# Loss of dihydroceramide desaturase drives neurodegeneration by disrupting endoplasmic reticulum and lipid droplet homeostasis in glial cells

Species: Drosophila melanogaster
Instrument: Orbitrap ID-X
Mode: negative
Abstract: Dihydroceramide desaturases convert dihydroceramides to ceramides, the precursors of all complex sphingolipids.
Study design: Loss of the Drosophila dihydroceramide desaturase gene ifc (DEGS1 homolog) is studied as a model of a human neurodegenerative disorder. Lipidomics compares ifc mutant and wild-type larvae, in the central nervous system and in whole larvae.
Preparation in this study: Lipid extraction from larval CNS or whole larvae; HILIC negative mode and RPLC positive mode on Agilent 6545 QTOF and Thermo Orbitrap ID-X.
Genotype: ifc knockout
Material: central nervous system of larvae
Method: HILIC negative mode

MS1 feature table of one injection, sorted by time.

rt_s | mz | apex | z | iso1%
779 | 137.035 | 4.1e3 | - | -
779 | 107.934 | 4.1e3 | - | -
779 | 438.849 | 3.8e3 | - | -
779 | 132.057 | 3.4e3 | - | -
779 | 194.869 | 2.7e3 | - | -
779 | 141.030 | 2.5e3 | - | -
779 | 88.988 | 2.4e3 | - | -
781 | 117.019 | 3.5e3 | - | -
781 | 110.025 | 3.1e3 | - | -
781 | 194.906 | 2.5e3 | - | -
783 | 88.040 | 8.7e3 | - | -
783 | 99.019 | 8.3e3 | - | -
783 | 114.056 | 6.0e3 | - | -
783 | 116.959 | 3.4e3 | - | -
783 | 127.015 | 2.4e3 | - | -
785 | 94.980 | 2.7e4 | - | -
785 | 93.000 | 8.2e3 | - | -
785 | 112.052 | 5.3e3 | - | -
785 | 142.051 | 4.6e3 | - | -
785 | 96.960 | 3.4e3 | - | -
785 | 111.056 | 3.1e3 | - | -
785 | 162.960 | 3.1e3 | - | -
785 | 115.040 | 3.0e3 | - | -
785 | 108.020 | 2.9e3 | - | -
785 | 156.041 | 2.0e3 | - | -
787 | 128.035 | 2.7e4 | 1 | 5
787 | 93.008 | 2.6e4 | - | -
787 | 98.025 | 2.6e4 | - | -
787 | 89.024 | 1.5e4 | - | -
787 | 100.985 | 7.6e3 | - | -
787 | 114.936 | 6.6e3 | - | -
787 | 109.041 | 5.1e3 | - | -
787 | 159.031 | 5.0e3 | - | -
787 | 107.934 | 4.8e3 | - | -
787 | 138.031 | 4.6e3 | - | -
787 | 74.994 | 4.2e3 | - | -
787 | 102.020 | 3.6e3 | - | -
787 | 100.040 | 3.4e3 | - | -
787 | 76.970 | 3.3e3 | - | -
787 | 171.103 | 3.3e3 | - | -
787 | 142.041 | 2.9e3 | - | -
787 | 154.026 | 2.8e3 | - | -
787 | 105.046 | 2.8e3 | - | -
787 | 123.056 | 2.8e3 | - | -
787 | 122.036 | 2.5e3 | - | -
787 | 283.259 | 2.3e3 | - | -
787 | 81.046 | 2.0e3 | - | -
789 | 82.030 | 1.5e4 | - | -
789 | 94.993 | 1.0e4 | - | -
789 | 125.036 | 4.1e3 | - | -
789 | 130.051 | 3.8e3 | - | -
789 | 570.849 | 3.7e3 | - | -
789 | 112.004 | 3.6e3 | - | -
789 | 110.025 | 2.9e3 | - | -
789 | 191.020 | 2.9e3 | - | -
789 | 141.030 | 2.8e3 | - | -
789 | 132.057 | 2.7e3 | - | -
789 | 107.050 | 2.7e3 | - | -
789 | 94.030 | 2.7e3 | - | -
789 | 115.051 | 2.1e3 | - | -
791 | 129.056 | 3.0e3 | - | -
793 | 83.025 | 2.5e4 | - | -
793 | 83.024 | 6.6e3 | - | -
793 | 127.051 | 2.5e3 | - | -
795 | 74.994 | 3.4e3 | - | -
795 | 98.967 | 2.6e3 | - | -
795 | 138.935 | 2.0e3 | - | -
797 | 124.040 | 4.2e3 | - | -
797 | 96.960 | 3.6e3 | - | -
797 | 87.045 | 3.1e3 | - | -
797 | 154.026 | 2.5e3 | - | -
797 | 110.025 | 2.2e3 | - | -
799 | 137.035 | 3.9e3 | - | -
799 | 88.988 | 3.6e3 | - | -
799 | 120.057 | 3.3e3 | - | -
799 | 86.025 | 2.8e3 | - | -
799 | 158.950 | 2.5e3 | - | -
799 | 143.035 | 2.3e3 | - | -
799 | 103.015 | 2.3e3 | - | -
799 | 148.051 | 2.2e3 | - | -
799 | 122.025 | 2.0e3 | - | -
800 | 97.040 | 5.4e3 | - | -
800 | 127.015 | 2.1e3 | - | -
802 | 173.495 | 4.4e3 | - | -
802 | 133.041 | 3.9e3 | - | -
802 | 74.994 | 3.6e3 | - | -
802 | 117.019 | 3.6e3 | - | -
802 | 108.020 | 3.5e3 | - | -
802 | 212.835 | 2.2e3 | - | -
802 | 150.989 | 2.1e3 | - | -
802 | 127.897 | 2.0e3 | - | -
804 | 114.936 | 6.3e3 | - | -
804 | 125.900 | 4.2e3 | - | -
804 | 191.020 | 3.4e3 | - | -
804 | 141.030 | 2.6e3 | - | -
804 | 614.813 | 2.2e3 | - | -
806 | 105.046 | 2.8e3 | - | -
806 | 155.046 | 2.7e3 | - | -
806 | 98.967 | 2.7e3 | - | -
808 | 78.959 | 5.2e3 | - | -
808 | 123.056 | 2.7e3 | - | -
810 | 83.025 | 2.7e4 | - | -
810 | 116.928 | 1.4e4 | - | -
810 | 93.000 | 8.5e3 | - | -
810 | 194.906 | 4.8e3 | - | -
810 | 117.019 | 3.9e3 | - | -
810 | 592.831 | 3.7e3 | - | -
810 | 142.041 | 2.8e3 | - | -
810 | 147.030 | 2.2e3 | - | -
810 | 122.967 | 2.2e3 | - | -
810 | 81.046 | 2.0e3 | - | -
810 | 160.949 | 2.0e3 | - | -
812 | 82.030 | 1.6e4 | - | -
812 | 157.052 | 1.0e4 | - | -
812 | 142.051 | 6.0e3 | - | -
812 | 157.123 | 4.3e3 | - | -
812 | 125.036 | 4.0e3 | - | -
812 | 175.960 | 3.1e3 | - | -
812 | 107.050 | 2.8e3 | - | -
812 | 154.026 | 2.8e3 | - | -
812 | 122.036 | 2.3e3 | - | -
814 | 91.030 | 2.1e4 | - | -
814 | 144.020 | 3.1e3 | - | -
816 | 112.985 | 2.5e4 | - | -
816 | 93.019 | 5.4e3 | - | -
816 | 106.041 | 4.3e3 | - | -
816 | 133.041 | 4.0e3 | - | -
816 | 74.994 | 4.0e3 | - | -
816 | 76.970 | 3.4e3 | - | -
816 | 116.934 | 3.4e3 | - | -
816 | 94.030 | 2.9e3 | - | -
816 | 157.949 | 2.9e3 | - | -
816 | 162.031 | 2.8e3 | - | -
816 | 123.056 | 2.7e3 | - | -
816 | 129.056 | 2.6e3 | - | -
816 | 122.025 | 2.6e3 | - | -
816 | 139.051 | 2.4e3 | - | -
816 | 158.950 | 2.3e3 | - | -
816 | 146.025 | 2.1e3 | - | -
818 | 114.936 | 6.3e3 | - | -
818 | 124.040 | 4.7e3 | - | -
818 | 138.031 | 4.7e3 | - | -
818 | 100.040 | 3.6e3 | - | -
818 | 85.029 | 3.5e3 | - | -
818 | 111.056 | 3.4e3 | - | -
818 | 108.020 | 3.3e3 | - | -
818 | 112.040 | 3.1e3 | - | -
818 | 196.867 | 2.4e3 | - | -
818 | 283.259 | 2.3e3 | - | -
818 | 122.036 | 2.3e3 | - | -
820 | 94.980 | 2.4e4 | - | -
820 | 166.957 | 5.1e3 | - | -
820 | 570.849 | 4.4e3 | - | -
820 | 125.035 | 3.4e3 | - | -
820 | 141.030 | 3.3e3 | - | -
820 | 164.072 | 3.0e3 | - | -
820 | 115.040 | 2.7e3 | - | -
820 | 115.051 | 2.3e3 | - | -
820 | 117.046 | 2.1e3 | - | -
822 | 96.960 | 4.3e3 | - | -
822 | 102.020 | 3.6e3 | - | -
822 | 154.942 | 3.0e3 | - | -
822 | 151.051 | 2.4e3 | - | -
824 | 125.900 | 4.4e3 | - | -
824 | 98.967 | 2.9e3 | - | -
824 | 113.024 | 2.2e3 | - | -
826 | 114.936 | 6.2e3 | - | -
826 | 130.051 | 4.3e3 | - | -
826 | 116.025 | 3.7e3 | - | -
826 | 132.057 | 2.9e3 | - | -
826 | 122.025 | 2.7e3 | - | -
826 | 150.056 | 2.3e3 | - | -
828 | 89.024 | 1.5e4 | - | -
828 | 94.993 | 1.4e4 | - | -
828 | 130.041 | 3.9e3 | - | -
828 | 102.056 | 3.4e3 | - | -
828 | 191.020 | 3.4e3 | - | -
828 | 118.041 | 3.2e3 | - | -
828 | 105.046 | 2.7e3 | - | -
828 | 144.020 | 2.7e3 | - | -
828 | 158.950 | 2.2e3 | - | -
828 | 138.935 | 2.1e3 | - | -
830 | 93.019 | 5.1e3 | - | -
830 | 173.494 | 4.6e3 | - | -
830 | 123.056 | 3.1e3 | - | -
830 | 103.015 | 2.9e3 | - | -
832 | 160.025 | 2.3e3 | - | -
832 | 143.108 | 2.1e3 | - | -
833 | 112.052 | 5.8e3 | - | -
833 | 120.057 | 3.5e3 | - | -
835 | 98.025 | 2.6e4 | - | -
835 | 112.985 | 2.5e4 | 1 | 3
835 | 74.025 | 2.3e4 | - | -
835 | 96.960 | 5.7e3 | - | -
835 | 87.045 | 4.4e3 | - | -
835 | 124.040 | 4.3e3 | - | -
835 | 112.004 | 4.2e3 | - | -
835 | 102.020 | 4.1e3 | - | -
835 | 115.040 | 3.6e3 | - | -
835 | 129.019 | 3.1e3 | - | -
